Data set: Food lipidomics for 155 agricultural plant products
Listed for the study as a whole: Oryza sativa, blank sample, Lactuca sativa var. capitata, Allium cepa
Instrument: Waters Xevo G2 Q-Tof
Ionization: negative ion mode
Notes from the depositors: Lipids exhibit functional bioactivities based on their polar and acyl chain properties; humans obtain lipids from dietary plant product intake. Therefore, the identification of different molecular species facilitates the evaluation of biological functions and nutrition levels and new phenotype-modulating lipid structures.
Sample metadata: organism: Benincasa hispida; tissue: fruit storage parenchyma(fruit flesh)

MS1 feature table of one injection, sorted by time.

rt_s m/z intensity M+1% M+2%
122 164.839 1.6e2 - -
122 118.924 2.7e2 - -
122 189.861 1.7e2 - -
122 324.708 1.6e2 - -
123 134.038 2.2e2 - -
124 162.842 2.3e2 - -
124 106.039 2.0e2 - -
124 199.807 4.9e2 - -
124 158.976 4.1e2 - -
125 189.858 2.1e2 - -
125 137.008 2.8e2 - -
125 136.056 2.1e2 - -
125 144.924 2.0e2 - -
125 261.888 3.6e2 - -
125 305.935 1.8e2 - -
126 144.882 4.0e2 - -
126 187.867 3.3e2 - -
126 158.974 3.4e2 - -
127 162.837 4.2e2 - -
127 297.870 3.9e2 - -
127 121.043 2.8e2 - -
127 134.033 2.4e2 - -
127 142.882 1.8e2 - -
127 320.719 4.7e2 - -
127 324.717 1.9e2 - -
128 101.935 2.5e2 - -
128 261.893 3.3e2 - -
128 303.942 4.3e2 - -
128 206.976 1.8e2 - -
129 299.870 3.1e2 - -
129 106.042 1.8e2 - -
129 146.966 4.3e2 - -
129 669.456 3.0e2 - -
129 107.026 2.0e2 - -
129 162.841 3.5e2 - -
131 171.141 2.0e2 - -
131 137.008 2.7e2 - -
132 678.364 2.8e2 - -
132 122.041 1.8e2 - -
132 134.037 2.6e2 - -
133 724.353 3.2e2 - -
133 144.927 2.8e2 - -
133 109.034 1.9e2 - -
134 187.863 1.9e2 - -
134 628.364 1.9e2 - -
135 263.888 3.5e2 - -
135 322.715 3.1e2 - -
135 158.979 5.2e2 - -
135 162.841 3.6e2 - -
135 301.870 1.6e2 - -
135 432.625 3.0e2 - -
135 144.884 2.2e2 - -
136 339.916 2.6e2 - -
136 136.052 1.8e2 - -
136 160.847 2.7e2 - -
137 189.856 1.9e2 - -
138 611.386 5.2e2 - -
138 324.715 1.7e2 - -
138 225.798 2.1e2 - -
138 123.055 1.8e2 - -
138 137.008 1.8e2 - -
138 187.865 3.4e2 - -
138 627.361 2.6e2 - -
138 121.039 1.9e2 - -
138 320.717 3.8e2 - -
138 243.900 3.5e2 - -
139 297.872 3.3e2 - -
139 116.926 4.0e2 - -
139 220.847 2.0e2 - -
140 261.892 3.8e2 - -
140 322.718 3.3e2 - -
140 144.881 3.3e2 - -
140 201.801 2.4e2 - -
140 259.813 1.6e2 - -
140 137.007 2.2e2 - -
140 142.881 2.1e2 - -
140 134.038 1.6e2 - -
140 320.723 2.9e2 - -
141 297.868 2.7e2 - -
141 199.804 4.5e2 - -
141 146.971 2.4e2 - -
142 216.885 2.2e2 - -
142 671.470 2.5e2 - -
142 611.395 2.2e2 - -
143 148.057 1.7e2 - -
143 259.814 3.2e2 - -
143 695.471 1.7e2 - -
144 261.894 5.2e2 - -
144 277.220 4.0e2 - -
144 299.866 2.4e2 - -
144 125.035 2.2e2 - -
144 146.967 1.8e2 - -
144 162.841 3.3e2 - -
144 669.442 2.4e2 - -
144 134.891 1.9e2 - -
144 144.886 1.8e2 - -
145 322.720 5.2e2 - -
145 305.935 1.8e2 - -
146 142.884 4.4e2 - -
146 243.901 4.4e2 - -
146 135.056 1.7e2 - -
147 134.038 3.0e2 - -
147 124.050 2.5e2 - -
147 189.860 2.0e2 - -
147 669.457 3.0e2 - -
147 297.869 2.8e2 - -
147 216.884 1.9e2 - -
147 261.894 4.0e2 - -
147 299.867 2.8e2 - -
148 107.024 2.2e2 - -
148 144.883 5.2e2 - -
148 610.372 3.0e2 - -
148 148.051 1.6e2 - -
148 243.898 3.9e2 - -
149 158.973 3.5e2 - -
149 299.208 2.2e2 - -
149 160.842 3.3e2 - -
149 144.924 2.5e2 - -
149 134.897 2.5e2 - -
149 259.818 2.5e2 - -
149 168.988 2.1e2 - -
149 651.417 2.8e2 - -
150 322.715 4.2e2 - -
150 130.040 1.8e2 - -
150 220.843 2.0e2 - -
151 107.030 1.8e2 - -
151 299.866 5.1e2 - -
151 162.839 2.1e2 - -
152 144.881 3.0e2 - -
152 187.859 2.0e2 - -
152 142.881 3.1e2 - -
152 223.838 2.0e2 - -
153 243.902 3.9e2 - -
153 324.713 2.5e2 - -
153 167.880 2.1e2 - -
153 228.908 1.9e2 - -
153 257.823 4.8e2 - -
153 299.864 3.7e2 - -
153 261.889 3.8e2 - -
153 160.844 3.4e2 - -
153 121.043 2.1e2 - -
153 142.885 1.8e2 - -
153 399.918 1.6e2 - -
154 261.894 3.7e2 - -
154 263.888 2.0e2 - -
155 243.900 4.7e2 - -
155 324.720 2.0e2 - -
155 121.039 2.7e2 - -
155 199.850 2.0e2 - -
155 144.921 1.9e2 - -
156 669.451 2.7e2 - -
156 653.424 3.9e2 - -
156 169.876 2.4e2 - -
156 137.008 2.2e2 - -
156 220.853 2.1e2 - -
156 160.844 1.9e2 - -
157 177.902 1.6e2 - -
157 107.023 2.5e2 - -
157 144.880 2.6e2 - -
158 201.804 1.7e2 - -
158 341.912 1.8e2 - -
158 217.851 1.6e2 - -
158 243.898 4.6e2 - -
158 324.714 2.8e2 - -
158 303.942 2.2e2 - -
158 148.054 1.6e2 - -
159 261.893 4.1e2 - -
159 144.884 3.3e2 - -
159 106.041 2.3e2 - -
159 259.822 2.1e2 - -
160 160.842 4.2e2 - -
160 322.718 3.3e2 - -
160 223.839 2.8e2 - -
160 142.881 1.9e2 - -
160 263.891 2.6e2 - -
161 320.720 3.6e2 - -
161 197.912 2.2e2 - -
161 101.933 4.8e2 - -
161 160.839 2.8e2 - -
161 144.925 2.5e2 - -
161 309.079 1.7e2 - -
161 279.234 4.5e2 - -
162 134.037 2.9e2 - -
163 144.882 2.9e2 - -
163 169.884 2.1e2 - -
163 263.891 2.0e2 - -
163 142.877 4.2e2 - -
163 669.455 3.1e2 - -
164 162.833 3.0e2 - -
164 318.719 1.8e2 - -
164 259.813 4.4e2 - -
164 134.892 2.1e2 - -
164 322.711 2.9e2 - -
165 201.802 2.3e2 - -
165 324.721 2.0e2 - -
165 160.842 3.0e2 - -
165 297.872 3.4e2 - -
166 257.817 4.5e2 - -
166 146.967 2.1e2 - -
166 137.010 2.9e2 - -
166 341.907 2.9e2 - -
166 106.043 2.2e2 - -
166 134.897 1.7e2 - -
167 320.718 4.2e2 - -
167 200.860 2.5e2 - -
167 162.840 2.2e2 - -
167 148.056 1.9e2 - -
167 223.840 1.8e2 - -
167 339.921 3.9e2 - -
168 121.035 1.8e2 - -
168 144.921 2.6e2 - -
169 116.928 2.2e2 - -
169 257.819 4.9e2 - -
169 106.043 1.8e2 - -
170 144.881 3.4e2 - -
170 200.856 2.1e2 - -
170 216.881 2.0e2 - -
170 781.456 1.9e2 - -
170 148.051 2.7e2 - -
171 243.901 5.1e2 - -
171 669.452 3.2e2 - -
171 222.840 2.0e2 - -
171 245.893 5.0e2 - -
171 137.010 1.9e2 - -
171 322.723 3.5e2 - -
171 303.942 2.0e2 - -
171 134.898 1.7e2 - -
171 121.041 1.7e2 - -
171 309.082 1.6e2 - -
172 136.052 2.6e2 - -
172 299.863 2.5e2 - -
172 255.824 5.0e2 - -
172 137.007 3.6e2 - -
172 320.716 3.0e2 - -
172 188.860 3.0e2 - -
173 201.803 1.9e2 - -
173 297.866 3.8e2 - -
173 200.861 3.4e2 - -
173 159.980 1.8e2 - -
173 106.040 2.8e2 - -
173 357.881 2.0e2 - -
173 185.913 1.6e2 - -
174 243.897 3.9e2 - -
174 153.867 2.6e2 - -
174 355.151 5.1e2 - -
174 374.133 3.6e2 - -
174 671.452 1.6e2 - -
174 160.844 3.6e2 - -
175 261.896 3.2e2 - -
175 355.158 2.7e2 - -
175 320.720 2.7e2 - -
175 356.164 2.4e2 - -
175 123.056 1.8e2 - -
175 418.075 1.6e2 - -
175 162.840 4.6e2 - -
175 223.836 3.9e2 - -
175 324.719 1.6e2 - -
176 146.967 1.7e2 - -
176 255.232 4.4e2 - -
176 160.839 2.0e2 - -
176 259.814 2.7e2 - -
176 101.933 2.4e2 - -
176 144.924 4.2e2 - -
176 299.209 1.6e2 - -
177 225.800 1.8e2 - -
177 243.902 4.4e2 - -
177 101.938 2.0e2 - -
177 245.895 1.7e2 - -
177 120.053 3.3e2 - -
177 297.873 2.4e2 - -
177 134.035 2.0e2 - -
178 261.894 3.8e2 - -
178 121.040 2.2e2 - -
178 324.716 1.9e2 - -
178 106.042 3.3e2 - -
178 216.914 1.7e2 - -
178 125.038 1.6e2 - -
179 199.804 4.5e2 - -
179 669.457 3.3e2 - -
179 101.933 2.0e2 - -
179 223.842 2.2e2 - -
179 115.918 2.1e2 - -
179 299.864 2.0e2 - -
180 243.894 4.2e2 - -
180 220.849 2.2e2 - -
180 134.038 2.9e2 - -
180 160.844 2.6e2 - -
181 297.872 2.2e2 - -
181 137.010 1.9e2 - -
181 259.819 2.6e2 - -
181 695.469 2.9e2 - -
181 142.883 2.8e2 - -
181 123.056 2.3e2 - -
182 159.979 2.3e2 - -
182 255.824 5.4e2 - -
182 107.025 2.0e2 - -
182 320.722 5.5e2 - -
182 671.473 3.0e2 - -
182 297.870 2.3e2 - -
182 299.206 1.8e2 - -
183 245.893 1.8e2 - -
183 196.887 2.3e2 - -
183 322.716 5.0e2 - -
184 201.809 4.0e2 - -
184 137.006 2.1e2 - -
185 299.869 2.2e2 - -
185 153.874 1.6e2 - -
185 606.404 2.3e2 - -
185 261.894 3.5e2 - -
185 320.720 2.9e2 - -
185 259.820 3.6e2 - -
185 297.868 2.7e2 - -
185 595.386 2.0e2 - -
186 695.464 1.7e2 - -
186 223.842 2.4e2 - -
186 137.011 2.0e2 - -
186 159.975 2.0e2 - -
186 106.044 2.0e2 - -
187 146.969 1.7e2 - -
187 199.807 4.0e2 - -
187 121.038 2.1e2 - -
188 160.846 3.6e2 - -
188 670.443 3.2e2 57 -
188 200.862 2.9e2 - -
188 243.894 2.8e2 - -
188 259.813 4.6e2 - -
188 146.965 1.7e2 - -
189 617.410 3.5e2 - -
189 142.885 2.6e2 - -
189 115.921 1.7e2 - -
189 124.056 1.6e2 - -
189 107.028 2.2e2 - -
189 201.806 1.9e2 - -
190 144.881 2.4e2 - -
190 696.468 1.9e2 - -
190 160.843 4.8e2 - -
190 164.838 2.4e2 - -
190 159.977 2.2e2 - -
190 610.399 4.0e2 - -
190 243.898 2.8e2 - -
190 146.967 3.0e2 - -
191 255.827 4.7e2 - -
191 697.478 1.7e2 - -
191 320.720 3.6e2 - -
191 142.879 2.9e2 - -
191 695.466 2.9e2 - -
191 123.056 1.8e2 - -
191 124.050 1.6e2 - -
191 610.384 4.6e2 - -
191 199.808 4.2e2 - -
191 134.035 2.6e2 - -
191 200.861 2.6e2 - -
192 693.448 1.9e2 - -
192 299.210 1.7e2 - -
192 112.985 1.6e2 - -
192 144.884 2.7e2 - -
192 144.924 2.1e2 - -
192 263.893 1.7e2 - -
193 162.845 1.8e2 - -
193 837.467 3.4e2 - -
193 199.804 3.3e2 - -
193 137.009 1.8e2 - -
193 136.054 1.8e2 - -
193 599.401 3.9e2 - -
193 600.394 3.2e2 - -
193 599.374 2.3e2 - -
194 624.403 1.9e2 - -
194 109.046 4.6e2 - -
194 101.935 2.6e2 - -
194 633.430 1.8e2 - -
194 107.025 2.1e2 - -
194 136.052 2.0e2 - -
195 142.885 2.4e2 - -
195 695.461 1.8e2 - -
196 1186.821 1.6e2 - -
196 662.424 2.8e2 - -
197 634.440 5.1e2 - -
197 736.250 4.2e2 - -
197 734.250 4.2e2 - -
197 661.437 2.1e2 - -
197 200.864 1.6e2 - -
198 658.432 2.9e2 - -
198 243.898 2.1e2 - -
199 221.842 4.4e2 - -
199 226.899 1.7e2 - -
199 219.845 5.4e2 - -
199 107.022 1.8e2 - -
200 144.885 3.0e2 - -
200 747.504 2.6e2 - -
200 322.717 3.0e2 - -
200 199.805 2.8e2 - -
200 160.846 1.6e2 - -
200 257.818 5.6e2 - -
201 106.044 3.2e2 - -
201 130.042 2.7e2 - -
201 159.978 1.9e2 - -
201 615.406 2.5e2 - -
202 736.278 3.8e2 - -
204 148.048 2.4e2 - -
204 130.042 2.2e2 - -
